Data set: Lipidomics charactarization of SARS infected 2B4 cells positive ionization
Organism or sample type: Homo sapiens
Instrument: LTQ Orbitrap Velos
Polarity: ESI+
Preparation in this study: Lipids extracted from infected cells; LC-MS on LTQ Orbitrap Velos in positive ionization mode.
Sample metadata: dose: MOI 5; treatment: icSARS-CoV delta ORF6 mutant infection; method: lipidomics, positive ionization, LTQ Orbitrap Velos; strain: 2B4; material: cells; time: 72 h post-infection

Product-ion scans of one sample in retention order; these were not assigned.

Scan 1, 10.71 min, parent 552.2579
{"peaks": [[534.2670, 100], [137.9748, 40], [535.3394, 15], [119.9933, 14], [543.5595, 11], [516.2534, 9], [415.1697, 9], [517.2499, 5], [411.3058, 4], [479.2196, 3]]}

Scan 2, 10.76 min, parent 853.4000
{"peaks": [[438.1650, 100], [439.1802, 77], [437.1747, 67], [654.5936, 5], [836.3953, 5], [835.5242, 4], [668.6291, 2]]}

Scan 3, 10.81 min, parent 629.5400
{"peaks": [[341.2808, 100], [342.2982, 87], [343.3021, 43], [345.2498, 31], [612.2169, 25], [271.2157, 11], [289.2247, 8], [611.3059, 8], [267.2495, 6], [270.1869, 6], [269.1826, 5], [203.1262, 4], [555.5392, 4], [327.2223, 4], [573.5125, 4], [175.1085, 4], [163.1241, 3], [189.1010, 3], [204.1142, 3], [201.0974, 3], [187.0783, 3], [145.0482, 3], [344.2337, 3], [215.1524, 3], [173.0756, 2], [339.3611, 2], [594.2924, 2], [161.1296, 2], [396.3302, 2], [346.2513, 2], [205.1008, 2], [159.0885, 2], [613.1118, 2], [177.0855, 2]]}

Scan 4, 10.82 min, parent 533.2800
{"peaks": [[119.0846, 100], [120.0878, 51], [133.0638, 17], [372.1697, 9], [134.0670, 5], [121.0910, 5], [371.1666, 4], [533.2758, 4], [300.1486, 3], [135.0795, 2]]}

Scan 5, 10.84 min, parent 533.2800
{"peaks": [[516.3293, 100], [515.2974, 28], [473.2967, 21], [413.1667, 8], [412.2308, 5], [503.2954, 4], [498.3399, 4], [399.2137, 4], [372.1513, 4], [457.3072, 3], [308.1117, 3], [487.2624, 3], [236.1484, 3], [371.1636, 2], [398.2447, 2], [309.1696, 2], [235.2057, 2], [237.1394, 2]]}

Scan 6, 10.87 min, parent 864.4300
{"peaks": [[847.5283, 100], [653.5298, 84], [679.6667, 84], [846.5801, 68], [864.4413, 43], [829.4547, 35], [804.5780, 9], [820.3215, 9], [818.4419, 9], [731.4269, 9], [777.5291, 6], [654.5387, 6], [763.5649, 6], [788.4224, 6], [651.5695, 6], [790.8677, 6], [678.4894, 6], [680.7122, 6], [684.5313, 5], [648.7176, 5], [766.4352, 5], [535.4141, 5], [787.4523, 5], [641.2086, 5], [811.3860, 4], [728.6273, 4], [834.3111, 4], [833.1926, 4], [547.5538, 4], [828.5511, 4], [747.5326, 4], [813.5408, 4], [793.4093, 4], [730.3674, 4], [801.4079, 4], [682.0740, 4]]}

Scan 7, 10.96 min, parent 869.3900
{"peaks": [[438.1875, 100], [454.1778, 77], [437.2177, 76], [439.1661, 67], [453.1884, 59], [455.1683, 42], [851.4198, 39], [852.5132, 30], [834.4293, 19], [287.2221, 15], [684.5255, 14], [341.3792, 12], [718.4520, 8], [587.6230, 8], [449.3646, 7], [609.6552, 7], [833.5137, 6], [860.2069, 6], [756.3966, 6], [809.2337, 5], [779.3673, 5], [827.3445, 5], [483.4380, 4], [720.4870, 4], [839.4111, 4], [778.4802, 4], [823.5628, 4], [565.1800, 4], [760.4992, 4], [585.4233, 4], [767.5129, 3], [806.5546, 3], [782.5148, 3], [626.9958, 3], [713.4246, 3], [771.5308, 3]]}

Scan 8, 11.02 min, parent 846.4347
{"peaks": [[415.2854, 100], [432.2818, 93], [661.8308, 31], [773.0872, 9], [521.2029, 9], [715.3137, 7], [415.9471, 7], [829.6003, 7], [815.3329, 6], [693.3181, 5], [647.9446, 5], [531.4396, 5], [638.4911, 5], [397.1764, 5], [548.1819, 5], [757.5902, 5], [772.4297, 4], [631.6411, 4], [730.6111, 4], [295.1822, 4], [700.3820, 3], [603.5499, 3], [578.5007, 3], [689.6841, 3], [563.7728, 2]]}

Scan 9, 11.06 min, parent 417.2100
{"peaks": [[119.0845, 100], [120.0877, 60], [121.0912, 16]]}

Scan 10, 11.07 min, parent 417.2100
{"peaks": [[119.0319, 100], [120.0356, 69], [297.0690, 27], [121.0313, 18], [296.0674, 18], [279.0723, 8], [126.9780, 7], [278.0477, 5], [295.0519, 5], [399.1721, 5], [127.9716, 5], [133.0017, 4], [281.0819, 4], [134.0260, 4], [91.1281, 3], [249.0257, 2], [248.0765, 2], [128.9559, 2], [280.0563, 2]]}

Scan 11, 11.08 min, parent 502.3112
{"peaks": [[485.3340, 100], [484.2648, 21], [415.2349, 19], [429.2324, 14], [373.1639, 10], [467.3656, 7], [456.2278, 6], [428.2635, 5], [413.1933, 5], [195.0422, 5], [291.2877, 4], [409.1885, 4], [361.3533, 4], [397.1944, 4], [472.2820, 3], [391.2143, 3], [432.2033, 3], [303.2914, 3], [442.2821, 2], [426.4687, 2], [447.1161, 2], [193.1487, 2]]}

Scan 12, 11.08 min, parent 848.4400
{"peaks": [[416.2235, 100], [747.5959, 95], [417.1564, 81], [415.2335, 51], [830.4489, 40], [649.5450, 33], [831.4677, 25], [663.6257, 22], [222.0001, 21], [433.2007, 21], [432.1817, 21], [813.4354, 19], [848.4506, 19], [627.6295, 13], [795.4797, 13], [750.5961, 13], [533.3305, 8], [434.1738, 8], [605.5405, 7], [532.4003, 7], [785.5025, 7], [818.2893, 7], [383.2294, 6], [829.5464, 6], [667.6411, 6], [793.3674, 5], [628.6028, 5], [761.6124, 5], [715.2029, 5], [749.4447, 5], [296.1807, 5], [826.5501, 5], [604.2708, 5], [757.6110, 5], [833.6208, 4], [615.1241, 4]]}

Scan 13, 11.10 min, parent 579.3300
{"peaks": [[544.3149, 100], [562.3043, 18], [394.1824, 6], [561.3409, 6], [393.2184, 3], [209.0739, 3], [543.2569, 2]]}

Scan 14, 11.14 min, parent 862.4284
{"peaks": [[677.5966, 100], [651.5897, 44], [844.5150, 38], [845.5571, 29], [827.5176, 12], [832.0296, 12], [764.6425, 10], [280.6905, 9], [775.8045, 9], [695.4407, 9], [655.7548, 8], [494.3733, 8], [734.5279, 7], [854.6318, 7], [559.7949, 7], [553.4874, 6], [510.3314, 6], [817.3006, 6], [679.6584, 6], [597.3344, 6], [612.9876, 6], [604.8146, 6], [282.9228, 6], [790.5746, 6], [537.6004, 5], [470.5377, 5], [726.4814, 5], [207.9774, 5], [619.4489, 4], [569.4326, 4], [658.6460, 4], [479.2684, 4], [791.5196, 4], [793.4823, 4], [799.1686, 4], [675.6433, 4]]}

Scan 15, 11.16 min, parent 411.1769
{"peaks": [[133.0224, 100], [261.0884, 31], [243.0641, 29], [111.0043, 10], [393.2090, 9], [277.0765, 6], [411.1821, 3], [105.0511, 3], [394.3081, 2]]}

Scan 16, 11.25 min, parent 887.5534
{"peaks": [[627.5433, 100], [282.9680, 54], [605.5594, 25], [869.5206, 5], [341.2837, 5], [645.6413, 3], [603.3589, 3], [870.3602, 3], [343.2879, 3]]}

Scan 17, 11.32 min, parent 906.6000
{"peaks": [[605.5575, 100], [888.3598, 70], [889.5049, 35], [646.6367, 32], [721.5523, 25], [896.9304, 23], [850.4996, 18], [862.4789, 17], [819.5162, 16], [645.4236, 15], [863.4482, 12], [808.7495, 11], [821.6202, 10], [876.4086, 10], [773.3868, 10], [871.3262, 10], [504.3448, 9], [493.2692, 9], [558.3035, 8], [622.3378, 8], [738.1630, 8], [844.8398, 7], [204.0538, 7], [864.3190, 7], [877.1882, 6], [604.2632, 6], [601.2399, 6], [477.4194, 6], [759.3286, 6], [290.3330, 5], [731.4264, 5], [423.0720, 5], [870.3456, 5], [772.3992, 5], [507.2648, 5], [745.2880, 5]]}

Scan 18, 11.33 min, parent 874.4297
{"peaks": [[689.5699, 100], [856.4695, 73], [741.4327, 64], [857.4205, 64], [740.3632, 33], [839.5386, 28], [559.2779, 28], [614.6246, 27], [787.5671, 15], [283.0308, 11], [773.6173, 9], [569.3178, 8], [783.4684, 8], [828.3400, 7], [754.3669, 6], [760.6396, 6], [838.5453, 6], [613.6561, 6], [814.2681, 6], [843.5482, 6], [723.3661, 6], [444.2767, 5], [587.9482, 5], [830.6385, 5], [831.4321, 5], [415.1118, 5], [819.4870, 5], [721.5790, 4], [547.2678, 4], [765.2820, 4], [818.6061, 4], [442.3823, 4], [793.5368, 4], [858.3806, 4], [844.4023, 4], [632.6630, 4]]}

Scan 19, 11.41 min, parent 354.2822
{"peaks": [[103.0916, 100], [175.0818, 80], [337.1660, 45]]}

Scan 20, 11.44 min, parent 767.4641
{"peaks": [[184.0718, 100], [669.4641, 32], [133.0851, 12], [162.9755, 11], [329.1665, 8], [605.5479, 7], [185.8035, 5], [655.8746, 5], [155.0108, 5], [577.5621, 5], [490.8938, 5], [626.5261, 5], [144.0824, 5], [307.0169, 5], [520.2876, 4]]}

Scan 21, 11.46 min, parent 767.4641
{"peaks": [[750.4185, 100], [749.3387, 99], [707.5326, 82], [626.4748, 60], [627.5457, 44], [669.5717, 42], [353.3013, 29], [293.1701, 28], [732.4135, 22], [184.0005, 12], [731.3714, 10], [605.6870, 9], [737.2875, 9], [751.2390, 8], [708.4745, 8], [721.2745, 8], [582.4200, 7], [503.2790, 7], [233.0816, 7], [729.1646, 6], [758.5208, 6], [723.4064, 6], [599.3727, 6], [714.4727, 6], [725.3554, 5], [724.4861, 5], [667.3838, 5], [483.1319, 4], [681.4545, 4], [691.5028, 4], [690.4200, 4], [644.0048, 4], [695.5240, 4], [693.5016, 4], [674.3544, 4], [706.4565, 4]]}

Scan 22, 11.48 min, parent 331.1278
{"peaks": [[275.0324, 100], [313.1706, 100], [293.1667, 57], [174.9712, 44], [231.0510, 32], [271.1587, 21], [285.1221, 16], [295.1486, 13], [312.2205, 12], [303.1241, 12], [253.0057, 8], [287.1619, 7], [227.0009, 7], [249.0785, 7], [83.1157, 6], [289.2163, 5], [301.0389, 5], [294.2508, 5], [314.2381, 5], [181.0641, 5], [255.0357, 5], [299.1135, 4], [225.1172, 4], [257.1843, 4], [273.2667, 3], [261.1641, 3], [247.1837, 3], [243.1786, 3], [237.1611, 2], [219.1803, 2], [284.2643, 2], [269.1936, 2]]}

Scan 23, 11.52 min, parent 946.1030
{"peaks": [[233.0246, 100], [197.0691, 40], [185.0580, 27], [141.0685, 19], [187.0733, 5], [169.0632, 4], [337.1178, 3]]}

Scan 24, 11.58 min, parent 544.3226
{"peaks": [[526.3173, 100], [527.3066, 73], [403.3577, 33], [514.3296, 25], [509.2966, 24], [488.0348, 17], [533.0771, 16], [498.2911, 12], [209.1957, 12], [457.3364, 11], [535.1885, 10], [210.0712, 10], [484.2878, 10], [508.2952, 9], [483.2853, 9], [535.8660, 8], [470.1974, 7], [471.2205, 7], [501.4080, 7], [352.0954, 6], [438.2682, 6], [500.5188, 5], [468.2417, 5], [193.1547, 5], [485.2603, 5], [497.6002, 5], [130.1528, 5], [207.9914, 5], [443.3851, 4], [486.3325, 4], [512.4434, 4], [383.2523, 4], [516.2782, 4], [499.4936, 4], [135.1022, 4], [433.2003, 4]]}

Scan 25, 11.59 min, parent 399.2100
{"peaks": [[119.0695, 100], [381.2292, 45], [279.1204, 22], [299.1617, 16], [363.2295, 14], [339.2416, 12], [261.1118, 12], [263.1107, 9], [120.0616, 8], [353.1994, 8], [329.1613, 7], [367.2249, 7], [129.0310, 6], [343.1760, 6], [249.1131, 5], [133.0360, 5], [285.1220, 4], [382.1700, 4], [371.1741, 4], [369.2462, 4], [111.0382, 4], [265.1095, 3], [199.0345, 3], [361.2399, 3], [325.2700, 2], [355.2736, 2], [231.1094, 2], [297.2012, 2]]}

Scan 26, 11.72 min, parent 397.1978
{"peaks": [[119.0612, 100], [133.0004, 22], [247.0794, 20], [263.1026, 17], [379.2139, 16], [277.0665, 6], [229.0916, 5], [361.2179, 3], [323.1230, 3], [271.0995, 3], [283.1033, 3], [327.1239, 2], [351.2724, 2], [199.0757, 2]]}

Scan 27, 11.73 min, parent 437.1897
{"peaks": [[437.1864, 100], [419.1927, 24], [363.2065, 23], [420.2252, 5], [401.1467, 4], [381.1538, 4], [418.2885, 4], [303.0637, 4], [391.1775, 4], [377.1834, 3], [405.1967, 2], [367.1921, 2], [287.0591, 2], [210.1120, 2], [402.2646, 1], [322.9713, 1], [325.0604, 1], [409.2877, 1], [388.2245, 1], [407.2280, 1], [349.2163, 1], [393.2426, 1], [228.1489, 1], [379.2240, 1], [404.3640, 1], [319.2252, 1], [355.1841, 1], [376.2007, 1], [395.2039, 1], [399.2298, 1], [390.1952, 1], [347.1919, 1], [265.1653, 1], [380.1089, 1], [220.0308, 1], [321.1696, 1]]}

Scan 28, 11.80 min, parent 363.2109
{"peaks": [[221.1492, 100], [251.0447, 37], [249.1438, 33], [317.2241, 26], [293.1332, 20], [263.1230, 19], [307.1069, 18], [179.0662, 17], [265.1387, 11], [235.1284, 11], [348.2056, 10], [335.2170, 9], [333.2008, 7], [235.1645, 7], [305.2061, 7], [151.0715, 6], [263.1594, 4], [214.0844, 4], [335.1730, 4], [233.1494, 3], [159.1156, 2], [293.2073, 2], [199.1463, 2], [345.1814, 2]]}

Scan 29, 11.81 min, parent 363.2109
{"peaks": [[333.1642, 100], [307.0870, 86], [293.1104, 65], [317.1799, 44], [345.1783, 42], [263.0783, 25], [249.0959, 20], [335.1775, 18], [195.0650, 13], [259.1363, 11], [331.1411, 7], [327.0779, 7], [241.1192, 7], [333.8053, 6], [257.1659, 5], [221.1075, 4], [303.1536, 4], [251.0426, 4], [177.0253, 4], [346.1727, 4], [305.1673, 3], [133.0036, 3], [321.1468, 3], [289.1145, 3], [319.2138, 3], [300.2277, 3], [271.1934, 2], [275.1165, 2], [89.0744, 2], [301.2125, 2], [247.0885, 2], [265.1346, 2], [233.1039, 2]]}

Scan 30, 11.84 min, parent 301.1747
{"peaks": [[283.1452, 100], [255.1077, 29], [245.0889, 13], [273.1577, 11], [265.2387, 8], [282.1682, 8], [259.2153, 7], [241.1222, 6], [227.1497, 5], [269.0561, 5], [257.2242, 4], [284.2518, 4], [231.1362, 4], [243.1172, 3], [203.0152, 3], [240.1853, 3], [217.1218, 3], [229.2111, 2]]}

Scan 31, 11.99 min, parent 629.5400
{"peaks": [[341.2755, 100], [342.2588, 23], [345.2582, 22], [343.2549, 14], [612.3192, 10], [620.4946, 10], [271.2083, 8], [611.3406, 7], [267.2805, 6], [289.2163, 6], [599.3486, 4], [573.3381, 4], [594.3751, 4], [519.3265, 4], [555.5347, 3], [327.1602, 3], [189.0769, 2], [201.1344, 2], [203.1011, 2], [583.2587, 2]]}

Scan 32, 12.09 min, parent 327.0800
{"peaks": [[309.1876, 100], [281.1152, 71], [327.0802, 53], [291.2094, 52], [253.1537, 32], [271.1165, 32], [257.1797, 21], [250.9917, 20], [283.1486, 15], [308.2405, 10], [221.1422, 9], [299.2308, 7], [310.2179, 6], [223.1592, 6], [285.1786, 6], [267.1968, 6], [239.2207, 5], [270.2241, 5], [295.2621, 4], [187.0833, 4], [282.2320, 4], [175.0368, 4], [225.2609, 4], [269.2338, 4], [243.1671, 3], [210.1572, 3], [235.1754, 3], [209.1750, 3], [254.1632, 3], [177.0960, 3], [207.1828, 2], [217.2525, 2], [233.2422, 2]]}

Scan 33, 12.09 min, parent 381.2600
{"peaks": [[381.2570, 100], [185.0949, 50], [280.1574, 40], [281.1602, 26], [279.1547, 15], [157.1000, 11], [345.2376, 9], [363.1958, 9], [171.0617, 8], [133.0636, 7], [179.1043, 5], [233.1441, 5], [288.7583, 5], [230.9838, 5], [158.0459, 3]]}

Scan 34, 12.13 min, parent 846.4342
{"peaks": [[661.7272, 100], [828.7310, 21], [811.4894, 18], [564.3514, 18], [829.4171, 17], [827.9457, 8], [793.4807, 8], [745.6479, 7], [660.6769, 7], [647.6448, 6], [562.2612, 6], [503.5496, 6], [639.6847, 6], [759.5899, 5], [605.5764, 5], [731.6370, 5], [235.9684, 5], [801.3726, 5], [586.6146, 4], [786.5958, 4], [837.7626, 4], [783.5334, 4], [659.6530, 4], [790.3320, 3], [791.4983, 3], [815.6990, 3], [563.5004, 3], [264.2706, 3], [521.5534, 3], [810.4973, 3], [737.4334, 3], [283.0017, 3], [816.7321, 3], [800.5436, 3], [836.9761, 3], [732.4260, 3]]}

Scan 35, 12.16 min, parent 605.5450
{"peaks": [[605.5519, 100], [265.2173, 30], [597.0140, 13], [267.2063, 12], [575.2311, 7], [247.2157, 7], [531.5067, 7], [588.3127, 6], [321.2490, 6], [587.3347, 4], [585.1698, 4], [341.3643, 3], [541.0134, 3], [249.2169, 2], [570.3140, 2], [135.0319, 2], [165.0887, 2], [151.0888, 2], [549.5637, 2], [557.6430, 2], [544.4002, 2], [149.0613, 1], [376.1169, 1], [323.3219, 1], [266.2828, 1], [137.0167, 1], [514.2527, 1], [494.2574, 1], [325.3532, 1], [163.0843, 1], [179.1267, 1], [285.2935, 1], [486.2483, 1], [153.0805, 1], [195.1469, 1], [532.3890, 1]]}

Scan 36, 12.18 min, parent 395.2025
{"peaks": [[225.0655, 100], [155.0277, 19], [377.1702, 12], [321.1494, 6], [245.0692, 4], [261.0616, 4], [349.2106, 3], [199.0555, 3], [255.0617, 3], [335.1786, 3], [132.9681, 2], [339.2180, 2], [359.2393, 2]]}

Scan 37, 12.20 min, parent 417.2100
{"peaks": [[119.0313, 100], [120.0141, 71], [297.0741, 28], [399.2053, 24], [121.0311, 21], [296.0631, 18], [279.0495, 8], [126.9787, 8], [400.1977, 8], [278.0703, 5], [133.0040, 5], [295.0754, 4], [281.0793, 4], [128.0359, 4], [361.1025, 4], [400.9816, 3], [133.9876, 3], [288.2967, 3], [91.0385, 3], [371.2596, 3], [280.0908, 3], [249.0355, 3], [277.0888, 3], [128.9805, 3], [357.1466, 2], [261.1136, 2], [381.1750, 2], [347.1530, 2], [150.9853, 2], [117.1048, 2]]}

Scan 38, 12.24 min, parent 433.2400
{"peaks": [[119.0845, 100], [253.1313, 12], [165.0644, 10], [98.9834, 8], [299.1364, 8], [283.1418, 7], [177.0894, 6], [135.0539, 3], [147.0542, 3], [149.0697, 3], [191.1049, 2]]}

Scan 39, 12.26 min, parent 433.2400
{"peaks": [[416.2057, 100], [119.0635, 75], [415.2343, 55], [283.1240, 51], [253.0952, 46], [320.8839, 28], [322.8777, 21], [299.1308, 16], [398.2256, 13], [363.1879, 11], [377.1658, 10], [397.2081, 10], [265.1113, 9], [387.2968, 8], [405.2477, 7], [318.9435, 6], [209.0208, 6], [359.1678, 6], [173.0396, 5], [266.1481, 5], [362.2788, 5], [416.9300, 5], [373.2820, 5], [333.1861, 4], [345.1429, 4], [414.2512, 4], [315.1612, 4], [389.2830, 3], [297.1508, 3], [313.1971, 3], [259.1639, 3], [391.2607, 3], [375.2160, 3], [401.2574, 3], [361.2650, 2], [424.0864, 2]]}

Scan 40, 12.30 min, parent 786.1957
{"peaks": [[184.0719, 100], [193.0479, 95], [769.1688, 15], [149.0221, 11], [185.0754, 6], [207.9963, 5], [385.0880, 4]]}
